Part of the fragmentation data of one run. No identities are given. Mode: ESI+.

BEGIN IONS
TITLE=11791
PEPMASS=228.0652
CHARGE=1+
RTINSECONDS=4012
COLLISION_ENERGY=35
116.0886 13
168.1217 12
170.0553 9
182.0679 22
186.9875 100
192.1473 11
193.1245 16
200.1723 16
207.1828 11
208.1236 33
210.1073 88
211.2326 10
216.1110 13
217.0294 26
END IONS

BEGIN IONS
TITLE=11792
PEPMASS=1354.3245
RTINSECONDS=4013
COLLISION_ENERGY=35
627.3169 11
643.7659 15
774.6802 15
912.8367 22
915.7130 13
967.4174 33
1061.2570 100
1062.2842 21
1078.8800 19
1176.7490 31
1254.5518 27
1275.6997 24
1294.6934 8
1309.2284 14
END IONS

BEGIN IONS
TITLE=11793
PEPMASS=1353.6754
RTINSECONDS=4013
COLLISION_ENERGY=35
558.5715 60
761.5677 29
826.6284 30
1080.0521 25
1132.6923 100
1138.2349 38
1178.0870 33
1226.9888 79
1230.6647 38
1236.5399 33
1275.0342 87
1335.2161 88
END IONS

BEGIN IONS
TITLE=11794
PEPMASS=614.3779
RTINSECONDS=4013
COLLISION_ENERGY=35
476.3202 11
492.4626 43
527.5056 12
533.0888 11
555.8065 18
570.4360 11
572.3972 12
573.2758 18
576.6146 13
585.1676 23
595.5684 34
596.5766 100
600.0250 17
606.0242 12
END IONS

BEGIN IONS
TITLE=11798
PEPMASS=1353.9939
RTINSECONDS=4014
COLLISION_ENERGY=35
410.1449 17
511.4007 29
605.2120 18
729.2158 10
1170.1760 13
1325.9695 47
1332.0149 18
1332.7869 100
1335.1276 17
END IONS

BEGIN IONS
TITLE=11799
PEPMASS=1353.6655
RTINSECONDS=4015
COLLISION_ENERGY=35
609.1840 31
788.3612 26
1078.5623 34
1115.5011 8
1171.0948 97
1178.3097 20
1181.9822 19
1226.7944 100
1231.9377 30
1290.0259 23
1295.4540 96
END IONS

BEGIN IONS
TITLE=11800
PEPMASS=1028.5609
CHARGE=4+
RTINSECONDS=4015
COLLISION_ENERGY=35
889.5535 77
922.8135 61
968.6511 59
1008.8494 58
1013.3149 85
1017.7579 99
1074.8823 67
1091.4523 78
1092.4187 52
1131.9834 60
1140.9924 56
1142.1079 73
1227.6208 100
1383.8035 96
END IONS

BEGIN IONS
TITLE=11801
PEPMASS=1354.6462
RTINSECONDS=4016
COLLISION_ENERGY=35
467.2950 33
627.3300 30
850.2560 31
854.0823 47
1025.4833 29
1059.3887 67
1081.1993 75
1145.2053 64
1171.8960 100
1192.8643 50
1222.1013 34
1335.1917 32
1336.0975 33
1354.6458 49
END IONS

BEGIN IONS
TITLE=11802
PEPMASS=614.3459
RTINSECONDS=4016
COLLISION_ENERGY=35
431.9404 15
451.7704 15
475.0895 22
479.3977 30
480.3057 30
490.9072 14
533.2446 34
554.1186 13
564.5209 14
566.7953 21
577.8073 22
595.5237 82
596.4407 100
597.3090 27
END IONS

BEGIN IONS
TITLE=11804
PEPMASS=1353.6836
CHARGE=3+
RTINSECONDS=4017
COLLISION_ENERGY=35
628.3210 39
794.4595 47
1003.9095 34
1083.7380 33
1088.4219 34
1209.8475 23
1210.7896 53
1293.9272 71
1433.0349 54
1567.5148 28
1633.2750 100
1698.7520 23
1757.2537 56
1766.2699 44
END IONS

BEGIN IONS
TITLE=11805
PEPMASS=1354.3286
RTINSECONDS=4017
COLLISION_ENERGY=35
489.5391 38
625.8644 42
725.2429 26
793.3410 98
929.2501 40
1091.0743 100
1192.6030 49
1227.7816 27
1228.7937 31
1246.1316 55
1253.7853 30
1277.6333 54
1293.4818 30
1315.7800 23
END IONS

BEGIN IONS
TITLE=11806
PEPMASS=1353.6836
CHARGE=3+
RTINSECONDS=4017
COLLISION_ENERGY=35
774.7451 6
828.3286 19
1090.5439 21
1103.6951 100
1165.9624 10
1199.5177 17
1274.0315 6
1321.6018 29
1335.6072 62
1336.6597 9
1490.8363 9
1492.3590 25
1634.1705 52
1684.8188 13
END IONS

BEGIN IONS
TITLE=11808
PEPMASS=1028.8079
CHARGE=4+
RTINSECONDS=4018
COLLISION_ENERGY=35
829.6666 35
889.4524 27
922.6526 46
981.9694 34
1012.8101 45
1013.4767 31
1091.3748 100
1092.2341 37
1167.9771 47
1227.4825 38
1228.4458 31
1262.0128 32
1382.9401 37
1384.1002 69
END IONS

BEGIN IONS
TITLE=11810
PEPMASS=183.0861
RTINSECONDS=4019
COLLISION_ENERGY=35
68.9220 4
87.0158 1
99.0343 3
110.9917 3
129.0341 12
141.8985 9
146.9888 62
164.9533 100
END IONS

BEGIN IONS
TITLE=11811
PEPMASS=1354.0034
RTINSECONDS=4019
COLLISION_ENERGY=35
513.9734 16
760.2291 33
881.6455 18
1033.1744 100
1042.1439 52
1277.7473 36
END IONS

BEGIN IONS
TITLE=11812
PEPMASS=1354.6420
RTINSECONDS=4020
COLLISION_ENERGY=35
515.4803 41
583.6148 94
598.1689 24
765.6866 16
776.2960 63
1057.4729 14
1079.1113 22
1174.5137 44
1192.5808 55
1249.8047 100
1268.8118 70
1293.6575 63
1302.5869 38
1335.9457 82
END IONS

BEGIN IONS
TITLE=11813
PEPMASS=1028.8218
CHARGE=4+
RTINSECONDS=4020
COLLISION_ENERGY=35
830.2567 59
888.9728 61
889.6567 57
922.7656 79
981.8894 51
1012.8156 59
1013.7266 62
1141.7825 67
1168.3655 53
1227.5125 94
1228.4711 64
1383.0470 60
1383.7037 100
1384.5834 59
END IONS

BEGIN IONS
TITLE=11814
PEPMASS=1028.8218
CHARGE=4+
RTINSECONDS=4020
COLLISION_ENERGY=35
922.7688 40
956.6484 31
1013.3418 100
1017.3440 28
1091.2832 63
1141.3301 27
1142.2439 29
1167.6981 27
1168.8097 31
1195.8398 25
1226.9426 26
1227.6863 58
1383.4989 40
1384.2914 26
END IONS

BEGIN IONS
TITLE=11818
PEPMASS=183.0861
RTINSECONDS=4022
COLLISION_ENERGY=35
68.9271 4
86.9327 1
98.9598 3
110.9842 4
128.9613 12
142.0302 8
146.9816 64
162.0160 2
165.0054 100
END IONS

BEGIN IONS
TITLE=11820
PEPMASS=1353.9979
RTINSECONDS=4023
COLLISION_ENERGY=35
510.9324 11
626.7563 7
839.4084 9
1191.9725 21
1249.6409 23
1269.6509 100
1304.1755 36
END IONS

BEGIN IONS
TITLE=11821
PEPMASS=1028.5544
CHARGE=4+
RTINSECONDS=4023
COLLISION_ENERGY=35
860.0872 41
889.4325 64
982.2902 75
983.1886 38
1009.2051 41
1013.1245 62
1075.5184 59
1090.9844 48
1091.8438 46
1168.2959 100
1212.3333 41
1227.4680 41
1262.6240 41
1383.8358 84
END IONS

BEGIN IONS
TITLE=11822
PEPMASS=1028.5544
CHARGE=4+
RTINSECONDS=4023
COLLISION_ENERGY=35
858.8691 53
922.9108 100
966.4614 34
981.8162 32
994.8975 31
1013.2375 79
1017.5342 74
1091.9934 72
1141.6853 42
1198.3782 45
1227.6958 92
1277.8666 35
1383.6023 36
1384.2867 31
END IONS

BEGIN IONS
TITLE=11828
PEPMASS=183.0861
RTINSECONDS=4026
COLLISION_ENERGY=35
69.0021 4
86.9477 1
98.9507 3
111.0087 3
123.1022 1
128.9163 11
141.8889 7
146.9787 59
164.9728 100
END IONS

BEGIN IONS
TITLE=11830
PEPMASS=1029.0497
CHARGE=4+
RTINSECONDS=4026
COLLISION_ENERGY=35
624.4719 29
922.7493 42
966.1918 33
982.8010 31
1012.8486 32
1073.7585 32
1131.6497 23
1140.9552 45
1167.8890 37
1196.8811 43
1227.6802 100
1261.4546 31
1347.0723 29
1383.6683 50
END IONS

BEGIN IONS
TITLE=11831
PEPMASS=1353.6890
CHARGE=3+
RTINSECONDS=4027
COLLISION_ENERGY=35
604.0717 60
1024.8741 8
1059.5624 11
1079.0524 19
1283.1232 21
1338.2651 16
1412.5031 23
1432.7491 100
1433.3949 37
1636.6649 57
1640.8715 55
1646.9988 31
1699.1396 12
END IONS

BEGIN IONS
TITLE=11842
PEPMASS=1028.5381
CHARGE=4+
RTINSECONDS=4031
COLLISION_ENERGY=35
889.2727 69
917.1637 41
966.9508 46
982.0693 56
982.9773 45
1013.1711 65
1075.4761 77
1090.7292 33
1168.3542 100
1169.1399 38
1197.4690 53
1227.5439 36
1282.6018 29
1384.5715 47
END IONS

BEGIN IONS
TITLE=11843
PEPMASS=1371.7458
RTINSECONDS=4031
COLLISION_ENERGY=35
1167.9124 8
1196.5869 7
1197.3881 8
1206.0305 10
1211.9287 100
1232.7993 7
1233.5698 8
1246.0266 48
1261.8130 16
1262.6604 27
1306.0337 5
1318.1133 7
1319.1599 7
1350.7793 5
END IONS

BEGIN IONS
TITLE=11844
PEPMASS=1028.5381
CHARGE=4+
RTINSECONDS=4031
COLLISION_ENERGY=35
443.4126 52
549.3901 38
831.9205 30
840.1370 46
916.6024 32
923.1340 41
926.1217 51
932.5176 38
993.6239 30
1004.1912 88
1012.7893 95
1227.4254 31
1281.8729 49
1383.3359 100
END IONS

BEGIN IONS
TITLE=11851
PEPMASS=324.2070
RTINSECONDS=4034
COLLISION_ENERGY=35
212.0586 4
268.1708 100
306.1083 1
END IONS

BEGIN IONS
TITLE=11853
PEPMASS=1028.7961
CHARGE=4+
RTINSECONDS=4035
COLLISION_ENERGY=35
818.3302 100
866.6234 62
889.0326 84
927.3821 66
977.9861 63
983.9373 88
995.5361 69
1010.3618 76
1012.1758 73
1092.2562 87
1139.0297 65
1167.9680 64
1311.6927 71
1383.2411 77
END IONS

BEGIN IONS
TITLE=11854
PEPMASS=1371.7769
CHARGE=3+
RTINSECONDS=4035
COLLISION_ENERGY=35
1211.9478 47
1212.5568 38
1233.2985 17
1246.2184 36
1262.0303 25
1262.7495 25
1312.3230 10
1318.8523 10
1420.1416 13
1477.9941 10
1609.6102 12
1667.5353 23
1817.5382 100
1818.2726 51
END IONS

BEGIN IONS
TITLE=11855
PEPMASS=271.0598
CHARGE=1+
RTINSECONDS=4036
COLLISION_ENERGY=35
119.0744 7
153.0017 34
203.0778 13
211.0672 7
215.0768 5
225.0223 20
227.1184 9
228.9781 23
229.9630 10
235.0551 10
243.1032 12
253.2282 100
256.1118 7
262.2523 5
END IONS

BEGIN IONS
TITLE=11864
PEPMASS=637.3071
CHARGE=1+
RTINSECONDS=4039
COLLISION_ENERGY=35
208.9473 10
277.1838 7
302.9796 8
315.1463 5
359.2073 80
385.3799 12
403.3063 28
439.2754 4
489.2161 14
506.2370 13
507.3599 100
561.3561 15
618.5056 6
619.3766 11
END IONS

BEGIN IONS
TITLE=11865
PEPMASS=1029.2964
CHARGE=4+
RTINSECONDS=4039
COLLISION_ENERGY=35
775.5375 66
785.8141 56
860.3960 48
889.0306 99
968.1794 49
982.1072 100
1010.5612 59
1013.3032 95
1089.1029 54
1132.1987 88
1168.6237 83
1262.3508 86
1282.0149 61
1282.7551 53
END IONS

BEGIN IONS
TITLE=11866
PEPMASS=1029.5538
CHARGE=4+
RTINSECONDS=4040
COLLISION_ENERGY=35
775.5896 20
888.7096 19
889.4092 46
925.6935 30
982.2684 100
983.2197 37
1074.9762 31
1075.6731 27
1168.0491 54
1168.8734 39
1197.3176 35
1262.1289 30
1262.8784 21
1282.0830 36
END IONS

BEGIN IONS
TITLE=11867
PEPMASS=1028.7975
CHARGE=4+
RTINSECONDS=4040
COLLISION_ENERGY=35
558.3077 47
769.0345 32
788.7988 51
889.2941 49
950.6907 29
966.6240 29
982.4948 31
984.3716 29
1010.5616 51
1167.3375 65
1168.0916 100
1261.8306 49
1383.7716 45
1384.5315 35
END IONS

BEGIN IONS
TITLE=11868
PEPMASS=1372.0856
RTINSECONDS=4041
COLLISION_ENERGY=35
579.4437 7
1168.5962 6
1197.2623 17
1211.6360 27
1212.2949 100
1232.9492 6
1233.9008 10
1246.2582 32
1262.1584 29
1262.9738 35
1312.3153 7
1318.0400 10
1319.2372 21
1353.6802 7
END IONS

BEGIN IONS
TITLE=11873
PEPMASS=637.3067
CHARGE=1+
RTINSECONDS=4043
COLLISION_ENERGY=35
209.0742 19
277.1833 12
303.1967 4
315.1782 8
359.2042 100
385.2144 15
403.2241 25
488.7325 7
489.3522 17
506.7416 50
507.4214 85
561.3084 17
618.4322 6
619.4040 17
END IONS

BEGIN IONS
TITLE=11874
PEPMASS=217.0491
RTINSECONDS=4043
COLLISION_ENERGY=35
115.0910 1
116.9868 3
133.0326 1
145.0967 2
158.0435 2
161.0958 9
173.0693 21
185.0575 39
189.0899 29
199.1706 4
202.0040 100
203.0949 2
END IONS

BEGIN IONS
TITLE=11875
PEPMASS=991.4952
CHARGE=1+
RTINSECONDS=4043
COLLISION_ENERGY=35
663.2661 7
680.8319 7
681.4617 59
699.5089 12
739.4562 3
793.4800 7
811.3660 9
828.6470 25
829.4580 100
843.3947 8
861.5190 7
915.7692 4
972.4312 3
973.4008 8
END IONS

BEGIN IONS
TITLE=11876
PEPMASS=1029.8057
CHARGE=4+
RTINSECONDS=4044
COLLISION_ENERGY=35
775.3599 44
786.2373 47
888.9138 33
889.6836 100
925.5121 36
982.0364 30
983.0677 60
1075.6067 40
1132.3162 69
1168.3568 76
1169.2258 44
1197.9656 40
1262.4824 53
1263.7083 29
END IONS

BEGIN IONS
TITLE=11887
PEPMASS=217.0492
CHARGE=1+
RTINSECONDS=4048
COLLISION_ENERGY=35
115.0548 1
117.0577 2
145.0903 2
160.9905 6
173.0471 12
184.9735 36
188.9980 25
199.0827 1
201.9945 100
203.0710 2
END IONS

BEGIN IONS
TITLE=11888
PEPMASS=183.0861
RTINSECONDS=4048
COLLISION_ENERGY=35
68.9722 4
86.9893 1
98.9890 3
110.9876 3
128.9971 11
141.8680 8
146.9788 61
164.9745 100
END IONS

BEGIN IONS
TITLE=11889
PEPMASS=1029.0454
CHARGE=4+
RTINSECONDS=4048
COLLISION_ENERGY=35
888.6213 68
889.3435 46
924.9401 43
925.7188 38
950.6621 34
982.0090 100
1010.0181 34
1012.7815 36
1074.9564 40
1132.6973 41
1167.9302 95
1168.5891 36
1211.9224 79
1261.4846 58
END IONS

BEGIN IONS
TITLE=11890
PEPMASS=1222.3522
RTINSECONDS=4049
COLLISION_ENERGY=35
778.2467 10
859.0532 6
878.0706 29
878.9719 10
890.0144 13
891.1591 8
943.1693 8
978.2118 16
978.9399 6
990.1476 59
1071.2100 5
1089.9995 100
1091.1294 11
1203.5596 7
END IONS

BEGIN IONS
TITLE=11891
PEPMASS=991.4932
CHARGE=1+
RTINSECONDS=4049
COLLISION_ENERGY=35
680.8348 15
681.5112 51
699.4421 10
753.5186 4
793.4207 3
810.8330 4
811.5103 11
828.5636 18
829.5433 100
843.4922 7
861.3651 6
915.3837 4
972.6365 5
973.4625 6
END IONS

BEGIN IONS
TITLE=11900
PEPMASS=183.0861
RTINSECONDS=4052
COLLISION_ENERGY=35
68.9748 4
99.0135 3
111.0603 3
123.1059 1
129.0478 11
142.0299 7
146.9840 60
164.9777 100
END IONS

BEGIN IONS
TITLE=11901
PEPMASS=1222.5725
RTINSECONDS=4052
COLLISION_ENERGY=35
766.0912 13
778.0649 9
878.3163 21
879.2188 11
890.1588 16
958.1683 10
970.1045 11
978.1440 30
979.1798 24
990.1052 49
991.3093 27
1090.1252 100
1091.2338 21
1141.5643 9
END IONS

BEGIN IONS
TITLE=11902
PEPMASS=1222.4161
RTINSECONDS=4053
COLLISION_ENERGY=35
757.8149 11
778.2618 14
779.1699 8
878.2206 17
879.0200 11
889.9303 10
970.0103 7
977.9763 40
990.2307 50
991.4434 16
1090.2864 100
1091.2294 28
1204.8018 8
1205.8779 10
END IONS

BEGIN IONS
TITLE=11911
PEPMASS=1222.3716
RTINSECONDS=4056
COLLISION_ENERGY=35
677.8334 5
878.0347 27
879.1548 8
890.0747 9
906.5985 8
978.2623 21
990.2109 41
991.3121 11
1055.1708 11
1070.1287 5
1090.1465 100
1091.1426 30
1191.9648 12
1207.7510 10
END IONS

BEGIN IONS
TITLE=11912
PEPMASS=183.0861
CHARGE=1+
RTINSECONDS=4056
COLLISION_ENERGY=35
68.9751 4
87.0014 1
99.0241 2
110.9635 3
129.0351 10
141.9773 7
146.9913 58
165.0017 100
END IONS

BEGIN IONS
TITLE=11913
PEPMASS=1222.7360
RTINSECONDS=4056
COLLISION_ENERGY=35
646.1040 9
778.2795 6
866.1268 8
878.1080 11
890.3151 6
970.6292 5
978.0696 12
979.1057 10
990.1243 29
1090.0370 100
1091.1038 12
1107.9175 7
1197.6648 5
1203.7954 12
END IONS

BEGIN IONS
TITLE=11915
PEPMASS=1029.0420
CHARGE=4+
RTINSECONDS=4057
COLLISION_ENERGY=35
888.5942 100
889.4827 52
924.6554 89
981.3231 50
982.1143 76
1010.4415 51
1013.3090 71
1074.6359 66
1167.6152 56
1168.4050 98
1197.3453 46
1224.9902 49
1261.9976 47
1318.8151 42
END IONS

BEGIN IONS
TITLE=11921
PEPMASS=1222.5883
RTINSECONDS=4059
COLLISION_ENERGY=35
542.9362 8
751.8182 6
778.0599 8
866.1659 9
878.1035 21
890.0106 15
891.2404 6
958.4152 8
978.2356 22
990.1289 27
991.2583 21
1070.2205 7
1090.0803 100
1090.9932 30
END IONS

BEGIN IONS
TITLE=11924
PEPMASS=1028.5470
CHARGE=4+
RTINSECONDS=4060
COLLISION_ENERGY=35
774.4432 43
786.0364 35
866.5709 52
889.0342 100
982.0608 67
982.8696 39
1010.6223 39
1074.9175 39
1132.0209 43
1139.5583 42
1159.2717 42
1167.7201 53
1168.6074 67
1302.2709 37
END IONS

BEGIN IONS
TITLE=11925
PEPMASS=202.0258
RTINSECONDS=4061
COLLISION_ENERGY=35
117.9750 2
146.0042 5
173.9999 100
END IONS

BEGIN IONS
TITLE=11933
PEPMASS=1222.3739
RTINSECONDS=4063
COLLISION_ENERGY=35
587.9666 6
653.2993 5
746.3057 6
778.1306 7
877.9750 15
890.1581 14
891.5242 6
937.8673 7
978.1665 13
979.0894 16
990.2576 57
991.1609 7
1090.1580 100
1091.2510 24
END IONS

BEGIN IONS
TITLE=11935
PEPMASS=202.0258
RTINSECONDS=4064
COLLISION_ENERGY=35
117.9987 2
146.0511 5
173.9663 100
END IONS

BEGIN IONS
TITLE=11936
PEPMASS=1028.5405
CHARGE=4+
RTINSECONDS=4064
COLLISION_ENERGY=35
774.9076 27
775.7491 21
860.4496 35
889.3060 68
925.3074 31
982.4124 32
983.1053 20
1010.5544 41
1074.9438 29
1168.3932 100
1169.3516 23
1197.6755 22
1262.5549 34
1282.6488 23
END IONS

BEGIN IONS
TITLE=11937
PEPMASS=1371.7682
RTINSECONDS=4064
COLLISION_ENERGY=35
579.6202 5
1197.4788 9
1205.5386 5
1211.3917 10
1212.0851 100
1233.1677 18
1234.0372 5
1240.0636 6
1245.9598 23
1261.4888 22
1262.1785 18
1262.8402 27
1319.3314 16
1353.6167 5
END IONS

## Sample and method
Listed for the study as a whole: Petroselinum crispum, blank sample
Instrument: LTQ-FT (Thermo Fisher Scientific)
Sample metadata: tissue: shoot; cultivar: Paramount; treatment: cultivation shelf grown, 15N labeled; organism: Petroselinum crispum
Data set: LC-MS analysis of parsley
